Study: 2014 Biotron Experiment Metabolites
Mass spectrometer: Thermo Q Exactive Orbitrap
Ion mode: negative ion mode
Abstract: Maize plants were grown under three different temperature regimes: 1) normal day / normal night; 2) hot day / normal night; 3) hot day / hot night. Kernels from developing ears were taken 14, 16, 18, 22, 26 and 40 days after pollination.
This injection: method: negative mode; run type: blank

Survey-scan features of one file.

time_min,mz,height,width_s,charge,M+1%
3.42,129.9363,1.7e4,7,-,-
3.42,252.9028,1.6e4,6,-,-
3.43,146.9610,1.7e5,9,-,-
3.44,328.9058,2.1e4,3,-,-
3.44,173.9404,1.6e4,26,-,-
3.44,234.3693,1.8e4,4,-,-
3.45,112.9546,1.9e4,5,-,-
3.45,114.9515,1.9e4,6,-,-
3.45,92.0066,1.7e5,9,-,-
3.45,75.0081,8.1e4,11,-,-
3.45,91.0265,2.2e4,5,-,-
3.47,112.9722,2.6e4,4,-,-
3.47,374.9052,2.4e4,4,-,-
3.48,328.9061,1.8e4,5,-,-
3.48,340.9380,1.5e4,2,-,-
3.51,146.9610,1.7e5,2,-,-
3.53,145.9419,1.7e4,6,-,-
3.54,116.0253,1.6e4,7,-,-
3.54,94.9946,1.6e4,6,-,-
3.55,146.9610,1.7e5,3,-,-
3.55,270.9170,1.5e4,2,-,-
3.56,134.9934,2.8e4,3,-,-
3.58,75.0081,7.8e4,4,-,-
3.58,112.9822,4.4e4,11,-,-
3.59,436.8774,1.9e4,8,-,-
3.60,134.9934,2.6e4,3,-,-
3.61,132.9462,1.5e4,8,-,-
3.61,156.8948,1.8e4,17,-,-
3.62,156.9627,1.6e4,7,-,-
3.62,75.0081,7.5e4,9,-,-
3.64,132.8677,1.4e5,19,-,-
3.64,130.9836,1.8e4,4,-,-
3.64,256.9368,1.8e4,10,-,-
3.64,464.8687,1.6e4,4,-,-
3.64,88.9784,3.7e4,15,-,-
3.65,96.9597,1.7e5,6,-,-
3.65,134.9934,3.0e4,2,-,-
3.65,302.8984,2.4e4,8,-,-
3.65,302.8949,2.8e4,57,-,-
3.66,328.9061,2.1e4,6,-,-
3.66,139.0036,1.6e4,6,-,-
3.68,134.9934,3.4e4,10,-,-
3.70,252.9029,1.9e4,4,-,-
3.70,119.0250,1.5e4,4,-,-
3.70,112.9542,2.1e4,14,-,-
3.70,238.8774,1.7e4,5,-,-
3.70,438.8713,1.6e4,12,-,-
3.70,219.8926,1.5e4,5,-,-
3.72,145.9418,1.8e4,4,-,-
3.72,162.8932,3.1e4,89,-,-
3.72,355.8187,2.2e4,7,-,-
3.72,328.9060,2.0e4,5,-,-
3.72,250.9153,1.5e4,3,-,-
3.74,244.9475,1.8e4,5,-,-
3.75,92.0066,1.6e5,13,-,-
3.75,316.9056,3.2e4,350,-,-
3.75,178.9032,1.9e4,16,-,-
3.75,376.9018,5.9e4,310,-,-
3.75,88.9784,4.3e4,10,-,-
3.75,112.9727,3.1e4,4,-,-
3.76,96.9597,1.7e5,7,-,-
3.76,332.9153,1.5e4,5,-,-
3.77,259.9185,1.5e4,3,-,-
3.77,284.8681,1.9e4,18,-,-
3.82,96.9597,1.7e5,5,-,-
3.82,244.9229,1.9e4,17,-,-
3.83,100.0036,1.1e5,86,-,-
3.83,286.9334,4.4e4,224,-,-
3.83,128.0354,2.1e4,8,-,-
3.83,75.0081,8.3e4,17,-,-
3.83,322.8716,2.5e4,11,-,-
3.84,148.9187,1.8e4,12,-,-
3.85,156.9627,1.7e4,11,-,-
3.87,262.9353,9.7e4,285,-,-
3.87,268.9521,7.8e4,280,-,-
3.87,141.0193,1.9e4,14,-,-
3.87,232.9023,1.0e5,282,-,-
3.87,320.9240,2.6e4,13,-,-
3.87,302.8984,2.5e4,6,-,-
3.88,92.0066,1.7e5,4,-,-
3.88,298.9156,2.0e4,15,-,-
3.90,276.9339,3.1e4,261,-,-
3.90,113.0174,2.1e4,14,-,-
3.91,520.9094,1.7e4,4,-,-
3.93,112.9822,4.0e4,11,-,-
3.93,304.9035,1.9e4,10,-,-
3.93,131.0348,1.9e4,8,-,-
3.94,418.9022,5.0e4,270,-,-
3.94,270.9169,1.6e4,4,-,-
3.95,134.9934,3.2e4,10,-,-
3.95,328.9063,2.1e4,12,-,-
3.97,196.8847,2.0e4,4,-,-
3.97,202.9410,3.8e4,234,-,-
3.99,424.9192,6.9e4,255,-,-
4.00,306.9259,1.3e5,277,-,-
4.00,134.9934,3.4e4,6,-,-
4.00,306.8978,1.7e4,6,-,-
4.00,328.9057,1.7e4,2,-,-
4.00,112.9822,4.4e4,4,-,-
4.00,260.9159,1.7e4,2,-,-
4.01,78.9585,3.4e4,14,-,-
4.01,536.8967,1.7e4,8,-,-
4.03,92.0065,1.7e5,6,-,-
4.03,302.8984,2.3e4,5,-,-
4.03,84.0085,1.5e4,3,-,-
4.03,88.9659,2.6e4,3,-,-
4.03,129.9363,1.7e4,7,-,-
4.04,92.0065,1.7e5,5,-,-
4.05,194.9884,2.5e4,4,-,-
4.05,238.8775,1.6e4,1,-,-
4.06,90.9927,7.2e4,3,-,-
4.06,138.9068,1.5e4,7,-,-
4.07,146.9610,1.7e5,31,-,-
4.07,398.7953,1.8e4,6,-,-
4.07,248.8996,2.0e4,7,-,-
4.08,126.9516,1.5e4,28,-,-
4.09,89.9908,1.8e5,20,-,-
4.09,186.9173,2.1e4,2,-,-
4.11,290.9071,1.5e4,1,-,-
4.11,113.0181,1.8e4,3,-,-
4.12,112.9543,2.1e4,12,-,-
4.13,146.9610,1.7e5,3,-,-
4.13,302.8987,2.3e4,4,-,-
4.14,96.9597,1.8e5,10,-,-
4.14,92.0065,1.6e5,8,-,-
4.14,90.9933,8.0e4,4,-,-
4.15,256.9549,2.7e4,57,-,-
4.16,112.9724,3.1e4,22,-,-
4.16,302.8948,3.1e4,15,-,-
4.16,244.8972,1.5e4,7,-,-
4.16,88.9698,1.5e4,7,-,-
4.17,146.9610,1.6e5,3,-,-
4.17,111.0085,2.7e4,11,-,-
4.17,222.9148,1.6e4,2,-,-
4.18,168.9258,1.9e4,9,-,-
4.18,374.9131,1.6e4,2,-,-
4.19,330.8796,2.2e4,2,-,-
4.21,112.9822,5.2e4,12,-,-
4.21,118.9267,1.6e4,4,-,-
4.21,91.0264,2.4e4,16,-,-
4.21,130.9836,1.8e4,10,-,-
4.22,96.9597,1.7e5,2,-,-
4.22,333.9145,1.9e4,6,-,-
4.24,328.9060,2.1e4,16,-,-
4.24,88.9695,1.5e4,6,-,-
4.25,88.9968,5.1e4,8,-,-
4.25,246.9705,2.2e4,6,-,-
4.25,112.9534,2.2e4,17,-,-
4.25,234.3693,1.8e4,6,-,-
4.25,524.8473,1.6e4,6,-,-
4.25,244.9229,1.5e4,4,-,-
4.25,90.9799,2.5e4,16,-,-
4.26,96.9597,1.6e5,3,-,-
4.27,168.9055,2.2e4,7,-,-
4.27,160.8418,1.5e4,10,-,-
4.27,352.9048,2.6e4,23,-,-
4.28,134.9934,2.7e4,1,-,-
4.28,146.9610,1.7e5,9,-,-
4.28,334.8773,2.4e4,37,-,-
4.29,382.9191,2.5e4,55,-,-
4.30,159.8936,1.8e4,6,-,-
4.31,224.9629,1.5e5,307,-,-
4.31,328.9053,2.0e4,7,-,-
4.31,374.9051,1.7e4,13,-,-
4.32,134.9934,3.6e4,6,-,-
4.33,136.0152,1.9e4,6,-,-
4.34,157.9786,3.9e4,262,-,-
4.35,219.8924,1.6e4,5,-,-
4.37,98.9554,2.1e4,9,-,-
4.37,390.9005,1.7e4,12,-,-
4.37,290.9068,1.7e4,4,-,-
4.38,396.8927,1.8e4,3,-,-
4.38,132.8677,1.5e5,37,-,-
4.40,78.9585,3.7e4,79,-,-
4.40,116.0352,1.5e4,11,-,-
4.40,126.9794,1.1e5,11,-,-
4.41,170.9214,7.7e4,284,-,-
4.41,134.9934,3.5e4,9,-,-
4.41,330.9225,3.2e4,23,-,-
4.41,236.9157,2.6e4,149,-,-
4.41,117.0557,1.5e4,2,-,-
4.41,222.9474,3.4e4,78,-,-
4.41,244.9291,2.5e4,45,-,-
4.41,322.8717,1.9e4,2,-,-
4.41,464.8689,1.7e4,13,-,-
4.41,326.8786,1.5e4,5,-,-
4.42,328.9061,1.9e4,5,-,-
4.43,132.8677,1.5e5,4,-,-
4.43,112.9545,1.8e4,2,-,-
4.43,298.8858,1.5e4,7,-,-
4.43,84.9902,1.5e5,309,-,-
4.43,75.0081,7.8e4,17,-,-
4.44,186.9647,7.3e4,282,-,-
4.44,201.9683,6.4e4,284,-,-
4.44,246.9448,1.9e5,309,-,-
4.44,90.9927,8.0e4,2,-,-
4.44,111.0085,2.6e4,38,-,-
4.44,256.9368,1.8e4,9,-,-
4.45,184.9701,2.6e4,25,-,-
4.45,219.8927,1.7e4,10,-,-
4.45,196.9206,1.5e5,296,-,-
4.45,178.9831,6.1e4,139,-,-
4.45,150.9628,4.8e4,282,-,-
4.45,322.8977,4.7e4,129,-,-
4.45,379.9214,1.5e4,4,-,-
4.46,146.9610,1.7e5,8,-,-
4.46,96.9597,1.7e5,2,-,-
4.46,290.9345,6.3e4,286,-,-
4.46,332.8951,2.6e4,9,-,-
4.46,392.8743,2.4e4,14,-,-
4.46,306.8980,2.0e4,2,-,-
4.46,355.8188,1.6e4,8,-,-
4.47,436.8773,2.0e4,14,-,-
4.47,160.9178,1.9e4,9,-,-
4.47,340.9372,1.6e4,24,-,-
4.47,536.8969,1.6e4,11,-,-
4.47,328.9056,2.0e4,6,-,-
4.48,92.0065,1.7e5,13,-,-
4.48,229.9158,2.7e4,109,-,-
4.48,96.9597,1.6e5,2,-,-
4.48,112.9723,3.1e4,20,-,-
4.48,302.8983,2.7e4,18,-,-
4.48,125.0243,1.8e4,10,-,-
4.49,128.9805,5.8e4,281,-,-
4.49,112.9822,4.4e4,34,-,-
4.50,146.9466,8.7e4,308,-,-
4.50,91.0267,2.4e4,9,-,-
4.51,259.9187,1.7e4,2,-,-
4.51,214.9338,1.6e4,11,-,-
4.53,112.9546,1.7e4,8,-,-
4.53,366.8613,1.6e4,22,-,-
4.54,90.9927,7.0e4,2,-,-
4.54,234.3690,1.7e4,4,-,-
4.55,208.9466,8.7e4,295,-,-
4.56,143.0349,1.6e4,3,-,-
4.57,134.9932,2.8e4,3,-,-
4.57,90.9937,2.5e4,4,-,-
4.57,189.9313,1.5e4,3,-,-
4.59,90.9808,2.2e4,3,-,-
4.59,386.8567,2.1e4,4,-,-
4.60,92.0066,1.6e5,5,-,-
4.60,91.0126,3.5e4,24,-,-
4.60,355.8187,1.5e4,5,-,-
4.61,90.9801,2.6e4,15,-,-
4.61,312.9169,1.5e4,17,-,-
4.62,89.0050,1.6e4,5,-,-
4.63,96.9597,1.8e5,9,-,-
4.63,113.0170,2.2e4,49,-,-
4.63,129.9363,2.1e4,3,-,-
4.63,198.9178,5.5e4,328,-,-
4.64,89.0099,3.2e4,22,-,-
4.64,218.9458,2.0e5,309,-,-
4.64,292.9502,2.0e4,11,-,-
4.64,328.9058,1.8e4,11,-,-
4.64,238.9083,1.7e4,4,-,-
4.65,217.0350,2.0e4,18,-,-
4.65,313.9459,1.7e4,6,-,-
4.65,126.9516,1.7e4,7,-,-
4.65,340.8765,1.6e4,2,-,-
4.66,146.9610,1.7e5,12,-,-
4.66,130.9657,1.7e4,10,-,-
4.66,144.9230,6.2e4,298,-,-
4.67,284.9171,4.5e4,285,-,-
4.67,134.9934,3.3e4,2,-,-
4.67,336.9399,1.5e4,1,-,-
4.67,89.0746,1.5e4,15,-,-
4.68,118.9515,1.9e4,3,-,-
4.70,240.9282,1.5e5,318,-,-
4.70,367.9063,1.6e4,5,-,-
4.70,132.8677,1.5e5,17,-,-
4.71,134.9934,2.7e4,5,-,-
4.72,190.8881,1.8e4,4,-,-
4.73,96.9597,1.7e5,6,-,-
4.73,146.9610,1.7e5,7,-,-
4.73,152.9585,1.1e5,287,-,-
4.74,114.9897,7.4e4,38,-,-
4.74,226.9177,2.1e4,5,-,-
4.74,328.9063,2.4e4,5,-,-
4.74,117.9861,2.1e4,7,-,-
4.75,247.9221,1.7e4,6,-,-
4.76,290.9067,1.6e4,12,-,-
4.76,374.9130,1.6e4,1,-,-
4.77,134.9934,3.1e4,7,-,-
4.77,91.0265,2.7e4,23,-,-
4.77,113.0178,2.2e4,17,-,-
4.77,219.0511,1.8e4,5,-,-
4.77,88.9700,1.5e4,3,-,-
4.77,75.0081,7.4e4,14,-,-
4.77,334.9241,3.5e4,45,-,-
4.77,298.9156,2.1e4,5,-,-
4.78,113.9887,1.5e5,5,-,-
4.78,344.8795,3.7e4,265,-,-
4.78,145.9418,1.5e4,16,-,-
4.80,178.9576,8.7e4,302,-,-
4.80,194.9884,1.9e4,10,-,-
4.80,250.9151,1.6e4,9,-,-
4.80,147.9420,1.8e4,30,-,-
4.82,386.8569,2.0e4,7,-,-
4.83,126.0310,1.5e4,6,-,-
4.84,160.8419,1.8e4,2,-,-
4.84,156.8948,2.1e4,30,-,-
4.85,232.9741,1.5e4,4,-,-
4.87,96.9597,1.9e5,14,-,-
4.87,89.0239,8.2e4,13,-,-
4.87,438.8715,1.7e4,12,-,-
4.88,75.0081,8.1e4,6,-,-
4.88,134.9933,2.2e4,1,-,-
4.88,420.9059,1.9e4,7,-,-
4.89,290.9068,1.7e4,13,-,-
4.89,464.8686,1.6e4,10,-,-
4.89,282.9362,1.5e4,10,-,-
4.90,150.9826,3.3e4,114,-,-
4.90,178.9032,1.8e4,3,-,-
4.90,266.8476,1.5e4,8,-,-
4.90,111.9732,1.6e4,2,-,-
4.91,134.9934,3.0e4,2,-,-
4.92,112.9546,1.7e4,10,-,-
4.93,110.0358,1.6e4,5,-,-
4.93,112.9724,3.2e4,23,-,-
4.93,156.9626,1.9e4,83,-,-
4.93,336.8579,1.7e4,12,-,-
4.94,196.8848,1.5e4,7,-,-
4.94,75.0081,7.8e4,1,-,-
4.94,94.9945,1.5e4,11,-,-
4.95,91.0127,3.6e4,12,-,-
4.95,259.9189,1.8e4,2,-,-
4.95,136.9323,1.5e4,10,-,-
4.96,366.8612,1.6e4,15,-,-
4.96,536.8972,1.9e4,13,-,-
4.96,262.9119,1.7e4,3,-,-
4.96,145.9418,1.7e4,11,-,-
4.97,75.0081,7.4e4,10,-,-
4.97,171.9104,1.8e4,2,-,-
4.98,134.9934,3.3e4,5,-,-
4.99,132.8677,1.5e5,24,-,-
4.99,126.0310,1.5e4,5,-,-
4.99,89.0103,2.5e4,4,-,-
4.99,111.0085,2.2e4,7,-,-
5.01,92.0065,1.8e5,16,-,-
5.01,470.8856,2.0e4,5,-,-
5.01,234.3692,1.6e4,8,-,-
5.03,340.8765,1.8e4,10,-,-
5.03,379.9213,1.7e4,2,-,-
5.04,146.9610,1.7e5,17,-,-
5.04,214.9338,2.3e4,4,-,-
5.04,302.8982,2.2e4,6,-,-
5.05,246.9705,1.9e4,16,-,-
5.06,520.9093,1.7e4,12,-,-
5.06,464.8690,1.7e4,4,-,-
5.06,244.9228,1.7e4,31,-,-
5.07,259.9187,1.7e4,2,-,-
5.09,164.9052,1.5e4,12,-,-
5.09,90.9933,5.7e4,4,-,-
5.10,332.9153,1.8e4,6,-,-
5.10,168.9258,1.6e4,2,-,-
5.11,113.0180,2.1e4,8,-,-
5.11,396.8932,1.6e4,3,-,-
5.12,146.9610,1.7e5,5,-,-
5.13,318.8709,2.2e4,1,-,-
5.14,112.9723,3.4e4,12,-,-
5.16,134.9934,2.9e4,5,-,-
5.16,219.8926,1.6e4,8,-,-
5.17,134.9933,2.5e4,2,-,-
5.17,111.0085,2.3e4,6,-,-
5.18,284.8681,2.3e4,21,-,-
5.18,264.9352,2.0e4,18,-,-
5.19,146.9610,1.6e5,3,-,-
5.19,112.9822,4.8e4,17,-,-
5.19,88.9780,3.2e4,2,-,-
5.19,264.9077,3.8e4,245,-,-
5.20,91.0008,5.7e4,5,-,-
5.20,91.0126,4.3e4,34,-,-
5.21,386.8568,1.8e4,12,-,-
5.21,134.9934,2.6e4,4,-,-
5.22,228.9400,1.6e4,9,-,-
5.22,265.9270,1.5e4,10,-,-
5.23,88.9782,4.0e4,5,-,-
5.23,88.9657,2.7e4,30,-,-
5.23,112.9545,1.9e4,9,-,-
5.23,340.9377,1.7e4,2,-,-
5.23,168.9259,1.5e4,12,-,-
5.24,335.9118,1.6e4,5,-,-
5.25,75.0081,7.3e4,8,-,-
5.26,96.9597,1.8e5,7,-,-
5.27,111.0085,2.4e4,11,-,-
5.28,344.8660,1.9e4,19,-,-
5.29,134.9934,3.0e4,3,-,-
5.30,75.0081,7.3e4,8,-,-
5.30,112.9722,2.9e4,5,-,-
5.32,134.9934,2.7e4,5,-,-
5.32,96.9597,1.8e5,4,-,-
5.32,140.9805,1.9e4,4,-,-
5.33,355.8187,1.8e4,7,-,-
5.33,116.0253,1.5e4,2,-,-
5.35,313.9458,1.6e4,10,-,-
5.36,324.9074,1.7e4,4,-,-
5.36,92.0066,1.6e5,2,-,-
5.37,96.9597,1.8e5,3,-,-
5.37,156.9627,1.5e4,12,-,-
5.39,178.9032,1.9e4,12,-,-
